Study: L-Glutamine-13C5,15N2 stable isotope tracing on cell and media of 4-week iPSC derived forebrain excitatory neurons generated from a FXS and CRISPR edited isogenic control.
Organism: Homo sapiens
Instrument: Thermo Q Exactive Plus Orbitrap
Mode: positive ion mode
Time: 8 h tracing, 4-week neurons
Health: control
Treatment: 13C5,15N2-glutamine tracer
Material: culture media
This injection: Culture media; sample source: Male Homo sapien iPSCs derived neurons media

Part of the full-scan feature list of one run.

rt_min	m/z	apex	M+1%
12.95	126.128	6.1e4	-
12.95	185.165	5.1e4	-
12.95	200.201	5.0e4	-
12.95	172.112	4.7e4	-
12.97	83.061	7.6e5	-
12.97	219.083	4.0e5	-
12.97	177.123	2.2e5	-
12.97	238.115	1.3e5	-
12.97	714.725	1.1e5	-
12.97	339.042	6.9e4	-
12.97	290.269	6.5e4	-
12.97	209.190	5.2e4	-
12.97	200.165	5.2e4	-
12.97	238.180	5.1e4	-
12.97	103.087	4.9e4	-
12.97	235.181	4.9e4	-
12.97	186.149	4.7e4	-
12.97	326.280	4.5e4	-
12.97	226.180	4.3e4	-
12.97	209.154	4.3e4	-
12.99	386.207	6.9e5	17
12.99	175.127	4.6e5	-
12.99	175.135	1.2e5	-
12.99	157.109	1.1e5	-
12.99	295.078	9.4e4	-
12.99	135.116	7.7e4	-
12.99	254.092	6.4e4	-
12.99	228.171	5.5e4	-
12.99	167.118	5.0e4	-
12.99	131.129	4.4e4	-
12.99	163.033	4.1e4	-
13.02	180.136	3.3e5	-
13.02	714.808	1.5e5	-
13.02	349.230	1.1e5	-
13.02	213.075	9.2e4	-
13.02	392.227	8.0e4	-
13.02	237.081	7.9e4	-
13.02	235.057	7.5e4	-
13.02	164.071	4.1e4	-
13.04	130.098	5.8e5	-
